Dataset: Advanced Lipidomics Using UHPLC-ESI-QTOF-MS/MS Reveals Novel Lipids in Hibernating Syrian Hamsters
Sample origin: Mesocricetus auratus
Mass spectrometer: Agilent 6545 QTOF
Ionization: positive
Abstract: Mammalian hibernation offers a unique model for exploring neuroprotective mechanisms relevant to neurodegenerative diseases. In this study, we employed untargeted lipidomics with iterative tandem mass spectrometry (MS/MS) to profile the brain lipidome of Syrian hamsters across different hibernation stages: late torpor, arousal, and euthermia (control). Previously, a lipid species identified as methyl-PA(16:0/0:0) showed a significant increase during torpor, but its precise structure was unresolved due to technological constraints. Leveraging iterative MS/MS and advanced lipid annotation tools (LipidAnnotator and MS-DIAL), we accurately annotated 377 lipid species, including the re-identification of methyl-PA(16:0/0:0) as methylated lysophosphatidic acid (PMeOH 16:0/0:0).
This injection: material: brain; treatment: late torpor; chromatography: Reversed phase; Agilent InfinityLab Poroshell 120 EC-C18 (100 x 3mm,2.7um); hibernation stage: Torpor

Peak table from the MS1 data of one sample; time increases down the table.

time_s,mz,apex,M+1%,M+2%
387,761.201,1.1e3,-,-
387,784.511,1.0e3,52,-
387,506.392,9.1e2,-,-
388,494.566,3.1e3,38,-
388,760.200,1.3e3,-,-
388,762.200,9.4e2,46,-
389,575.503,1.3e3,-,-
389,164.925,1.1e3,-,-
389,419.275,7.4e2,-,-
390,757.478,1.9e3,-,-
390,735.496,1.3e3,38,-
390,827.664,1.1e3,59,-
390,779.459,1.0e3,-,-
390,623.504,8.1e2,52,-
391,665.546,1.2e3,48,-
391,689.557,9.7e2,53,72
391,316.234,8.9e2,-,-
392,657.235,3.2e3,26,-
392,966.482,1.2e3,101,-
392,763.598,1.1e3,-,-
392,977.474,9.1e2,102,-
392,1231.763,8.9e2,68,-
392,1209.781,8.8e2,95,-
392,130.086,7.4e2,-,-
393,955.491,1.5e3,101,-
395,683.462,2.2e3,45,-
395,659.519,1.3e3,40,-
395,777.583,1.2e3,48,-
395,661.480,1.1e3,-,-
395,705.444,1.0e3,54,-
396,549.487,5.1e3,34,-
396,739.525,2.9e3,54,18
396,782.531,9.3e2,67,-
396,286.232,8.0e2,-,-
396,698.499,7.4e2,-,-
397,852.523,5.9e3,50,20
397,710.592,4.6e3,55,15
397,685.571,1.8e3,46,-
397,695.593,1.6e3,51,-
397,762.598,8.7e2,-,-
397,790.550,8.6e2,65,-
398,808.561,5.7e3,52,22
398,934.526,1.6e3,60,-
398,649.501,1.0e3,46,-
398,1040.471,7.7e2,66,-
398,685.532,7.6e2,-,-
399,226.134,9.1e2,-,-
401,443.399,4.4e3,-,-
401,644.546,1.4e3,-,-
401,824.660,8.8e2,63,-
402,802.595,4.5e3,48,-
403,826.595,1.1e3,-,-
404,733.477,2.5e3,45,-
404,711.495,1.8e3,48,-
404,599.503,1.5e3,62,-
404,755.459,1.1e3,52,-
404,827.599,9.6e2,-,-
404,807.562,8.1e2,-,-
405,313.274,7.5e2,-,-
406,790.591,7.6e2,-,-
407,633.506,1.1e3,46,-
409,551.502,2.7e3,35,-
409,766.537,1.5e3,58,-
409,833.516,8.5e2,85,-
410,669.576,2.5e3,46,17
410,733.549,2.4e3,46,-
410,692.522,1.7e3,55,-
410,746.613,9.2e2,56,-
411,824.577,1.4e3,51,-
411,465.389,7.6e2,-,-
413,213.009,1.2e3,-,-
413,754.539,8.1e2,40,-
414,745.550,3.2e3,59,-
414,575.503,2.5e3,38,-
414,104.992,1.1e3,-,-
415,704.522,4.9e3,43,15
415,709.477,1.5e3,36,-
415,687.496,8.3e2,-,-
415,862.630,8.0e2,55,-
417,178.124,9.1e2,-,-
417,587.477,8.2e2,-,-
418,859.530,2.8e3,57,-
418,251.185,7.7e2,-,-
419,742.539,1.2e3,46,-
419,790.539,7.5e2,-,-
420,126.111,1.9e3,-,-
420,744.553,1.7e3,-,-
420,782.533,1.6e3,-,-
420,651.535,1.4e3,46,-
420,881.512,1.4e3,57,-
420,783.556,1.4e3,45,-
420,591.498,9.2e2,52,-
421,131.162,7.8e2,-,-
423,772.549,1.8e3,45,-
423,805.613,1.1e3,36,-
424,234.185,9.2e2,-,-
425,730.618,4.4e3,49,15
425,752.601,1.9e3,52,-
426,802.596,1.8e3,-,-
426,854.540,1.4e3,49,-
426,810.573,1.0e3,65,-
427,667.562,4.1e3,50,-
427,551.503,2.2e3,44,-
427,806.533,1.0e3,-,-
427,492.477,8.6e2,-,-
428,568.541,5.5e3,35,10
428,510.488,1.4e3,43,-
428,532.469,1.3e3,-,-
430,885.546,8.9e2,76,-
430,171.155,8.2e2,-,-
431,468.489,8.0e2,-,-
431,651.566,7.8e2,-,-
433,693.577,2.6e3,51,-
433,653.581,1.9e3,47,-
433,711.587,1.4e3,42,-
433,411.319,9.9e2,-,-
433,445.375,9.5e2,-,-
433,129.109,7.4e2,-,-
434,410.324,2.6e3,-,-
434,738.671,2.3e3,59,-
434,713.568,2.0e3,-,-
434,884.729,9.2e2,-,-
435,931.528,5.4e3,49,19
435,945.618,2.4e3,52,-
435,793.496,2.3e3,48,-
435,756.553,2.0e3,57,-
435,761.627,1.7e3,50,-
435,767.551,1.7e3,63,-
435,718.538,1.4e3,-,-
435,830.625,1.1e3,57,-
435,826.673,9.1e2,55,-
435,672.574,8.1e2,-,-
435,913.504,7.5e2,-,-
436,776.579,3.5e3,50,17
436,904.590,2.6e3,59,24
436,766.559,2.5e3,-,-
436,692.522,2.1e3,55,-
436,672.538,2.0e3,53,-
436,1119.475,1.3e3,58,-
436,1013.531,1.2e3,70,-
436,563.504,1.2e3,-,-
436,617.513,1.2e3,-,-
436,848.637,1.2e3,52,-
436,973.516,1.1e3,69,-
436,882.713,8.8e2,-,-
436,548.503,8.2e2,-,-
436,862.616,7.9e2,-,-
437,620.469,2.7e3,39,-
437,749.531,1.4e3,62,-
437,686.556,1.2e3,52,-
437,824.659,1.2e3,62,-
437,564.430,9.5e2,-,-
437,228.195,8.5e2,-,-
437,846.635,8.4e2,58,-
437,184.073,8.3e2,-,-
437,840.574,7.4e2,-,-
438,771.564,4.3e3,49,17
438,190.942,3.1e3,-,-
438,385.346,2.7e3,34,-
438,106.966,2.0e3,-,-
438,188.968,1.5e3,-,-
438,878.601,1.2e3,57,-
438,652.545,1.1e3,-,-
438,268.998,1.0e3,-,-
438,820.549,8.6e2,-,-
438,292.959,8.5e2,-,-
438,875.499,8.2e2,60,-
438,842.531,7.9e2,-,-
438,371.359,7.8e2,-,-
439,728.520,4.8e3,47,-
439,383.331,4.0e3,33,-
439,795.564,2.7e3,64,19
439,730.536,2.5e3,45,-
439,754.538,1.8e3,65,-
439,230.957,1.1e3,-,-
439,545.460,1.0e3,-,-
439,238.093,1.0e3,-,-
439,810.527,1.0e3,57,-
439,410.435,8.6e2,-,-
439,186.994,8.5e2,-,-
439,228.984,7.9e2,-,-
440,804.611,5.0e3,52,-
440,367.336,3.6e3,35,-
440,742.583,2.8e3,52,-
440,381.315,2.0e3,37,-
440,724.570,1.8e3,-,-
440,658.520,1.3e3,-,-
440,601.517,1.2e3,-,-
440,559.430,8.1e2,-,-
440,758.565,7.7e2,-,-
440,774.564,7.7e2,-,-
441,902.647,3.4e3,59,23
441,792.574,2.7e3,51,-
441,800.635,1.8e3,57,-
441,651.536,1.6e3,-,-
441,619.528,8.4e2,-,-
441,425.336,8.3e2,-,-
442,544.456,2.3e3,-,-
442,694.565,2.1e3,-,-
442,834.564,1.4e3,54,-
442,666.603,9.8e2,-,-
443,892.617,4.2e3,56,-
443,894.598,2.9e3,47,18
443,779.569,1.2e3,66,-
443,178.125,9.7e2,-,-
443,699.551,8.8e2,-,-
444,682.557,2.5e3,43,-
444,695.588,1.6e3,49,-
444,1090.436,1.4e3,65,-
444,713.600,1.1e3,61,-
444,785.580,1.1e3,55,-
444,590.598,1.1e3,-,-
444,671.591,9.7e2,-,-
444,421.360,7.6e2,-,-
445,722.554,4.9e3,48,-
445,518.493,4.9e3,48,12
445,437.352,3.8e3,27,-
445,700.571,3.2e3,49,-
445,415.274,2.7e3,32,-
445,818.601,2.2e3,57,-
445,783.564,1.4e3,70,-
445,226.134,9.6e2,-,-
445,624.502,8.0e2,-,-
445,699.516,8.0e2,-,-
445,834.605,7.5e2,-,-
446,558.485,5.2e3,37,-
446,984.491,2.7e3,65,21
446,753.555,1.3e3,-,-
446,1039.314,1.1e3,-,-
446,998.287,9.7e2,101,87
446,100.112,8.0e2,-,-
446,862.662,7.6e2,-,-
447,902.489,6.3e3,55,19
447,585.482,1.6e3,-,-
447,1040.315,1.3e3,87,51
447,316.234,8.5e2,-,-
448,828.551,4.6e3,49,16
448,833.601,1.2e3,-,-
448,861.534,1.0e3,-,-
449,603.534,2.8e3,53,18
449,828.474,2.5e3,43,-
449,689.543,1.0e3,-,-
449,202.217,8.0e2,-,-
449,797.530,7.8e2,-,-
450,910.475,1.1e3,61,-
450,450.341,8.0e2,-,-
451,830.611,1.2e3,-,-
452,747.565,1.7e3,-,-
452,1194.816,1.2e3,80,-
452,456.285,9.9e2,-,-
452,720.553,8.3e2,-,-
453,751.572,5.9e3,40,-
453,1235.842,3.1e3,81,42
453,942.482,1.2e3,73,-
453,234.185,7.8e2,-,-
453,833.586,7.6e2,72,-
454,770.509,9.7e2,53,-
455,542.514,2.6e3,34,-
455,719.592,2.2e3,67,-
455,862.535,9.7e2,52,-
455,796.527,9.2e2,-,-
455,468.488,9.1e2,-,-
455,854.599,7.4e2,-,-
457,112.112,1.1e3,-,-
458,844.617,3.3e3,58,26
459,736.575,1.2e3,-,-
459,832.584,8.9e2,-,-
460,808.487,5.6e3,49,-
460,890.490,1.3e3,54,-
460,996.433,9.3e2,80,-
461,822.575,3.9e3,56,19
461,868.616,2.0e3,61,-
461,850.475,8.9e2,-,-
462,832.507,2.4e3,50,-
462,771.565,1.6e3,58,-
462,776.579,1.4e3,59,-
462,854.489,1.4e3,-,-
463,810.525,4.4e3,47,-
463,694.580,9.8e2,-,-
464,152.107,7.9e2,-,-
465,772.629,5.2e3,51,16
465,754.618,4.2e3,61,17
465,794.611,3.1e3,49,-
465,726.588,2.9e3,61,-
465,896.550,2.1e3,52,21
465,936.491,8.0e2,-,-
466,784.640,4.0e3,47,14
466,178.124,9.9e2,-,-
466,750.574,9.5e2,-,-
466,864.647,9.3e2,56,-
467,690.506,6.0e3,39,10
467,804.551,5.5e3,49,-
467,816.622,4.1e3,51,-
467,551.503,3.4e3,41,-
467,779.601,1.4e3,-,-
467,886.554,8.5e2,-,-
467,636.577,7.5e2,-,-
468,680.522,5.3e3,46,11
468,797.580,2.9e3,49,17
468,685.477,1.4e3,39,-
468,620.572,1.2e3,50,-
468,681.613,7.6e2,-,-
469,798.644,3.8e3,58,15
469,757.553,8.3e2,-,-
470,780.634,2.9e3,63,-
470,820.625,2.3e3,57,-
470,834.524,1.5e3,49,-
470,922.565,1.4e3,68,-
470,400.292,7.8e2,-,-
471,856.506,9.9e2,48,-
472,718.580,1.6e3,-,-
473,812.542,5.8e3,46,14
473,449.338,2.3e3,-,-
475,522.597,5.9e3,42,-
475,655.601,1.1e3,45,-
476,547.399,1.2e3,-,-
476,651.536,8.7e2,-,-
476,309.227,7.7e2,-,-
477,445.369,4.3e3,31,-
477,461.286,1.5e3,-,-
477,879.633,8.0e2,59,-
478,762.596,1.1e3,-,-
478,582.556,1.1e3,-,-
479,605.453,1.5e3,40,-
479,862.553,8.5e2,-,-
479,775.465,7.9e2,48,-
480,808.584,2.5e3,48,19
480,697.608,1.1e3,65,-
480,763.600,1.0e3,-,-
480,135.044,7.8e2,-,-
481,716.523,3.9e3,42,15
481,285.229,3.4e3,-,-
481,815.478,3.4e3,55,19
481,784.497,2.6e3,-,-
481,921.422,1.7e3,56,-
481,774.567,1.1e3,-,-
481,831.467,9.4e2,-,-
481,477.368,8.8e2,-,-
481,727.466,8.7e2,48,-
481,841.475,8.4e2,58,-
482,734.613,1.5e3,48,-
482,773.468,1.0e3,-,-
482,818.454,9.0e2,-,-
483,724.568,1.3e3,49,-
484,702.586,1.1e3,45,-
484,669.576,1.1e3,51,-
484,171.156,8.5e2,-,-
485,738.623,1.4e3,44,-
485,739.571,1.2e3,-,-
486,756.634,5.8e3,50,-
486,798.643,1.5e3,40,-
486,820.620,7.5e2,-,-
487,735.565,3.0e3,44,16
487,778.612,3.0e3,59,-
487,880.554,1.3e3,-,-
487,780.631,1.3e3,50,-
487,883.570,1.2e3,30,-
488,551.503,1.7e3,35,-
488,250.143,7.7e2,-,-
489,824.661,1.7e3,63,-
489,824.516,1.5e3,39,-
489,694.539,9.6e2,-,-
489,694.618,9.1e2,65,-
489,743.536,8.9e2,-,-
489,948.580,7.5e2,-,-
490,806.648,1.6e3,43,-
490,846.642,1.2e3,62,-
490,906.570,7.6e2,71,-
491,782.650,3.0e3,55,19
491,804.630,1.5e3,-,-
491,845.492,9.2e2,70,-
491,371.163,8.3e2,-,-
491,764.639,7.4e2,-,-
491,405.368,7.4e2,-,-
492,823.511,2.1e3,-,-
492,400.292,7.5e2,-,-
493,603.534,4.2e3,52,-
493,737.509,3.5e3,58,-
493,766.537,1.9e3,54,-
493,759.491,1.7e3,63,-
493,206.913,8.0e2,-,-
493,831.632,7.8e2,78,-
494,760.629,1.9e3,65,-
494,715.527,1.9e3,-,-
494,785.588,1.7e3,-,-
494,178.127,1.1e3,-,-
494,765.585,8.8e2,51,-
495,627.534,1.4e3,57,-
495,794.569,9.4e2,70,-
496,761.508,2.4e3,-,-
496,739.525,2.3e3,-,-
496,783.490,1.3e3,-,-
497,835.596,1.1e3,-,-
497,778.539,7.6e2,-,-
498,463.316,8.3e2,-,-
499,820.587,1.4e3,45,-
500,731.605,9.9e2,-,-
501,608.571,1.4e3,49,-
501,391.351,1.1e3,-,-
501,445.380,7.8e2,-,-
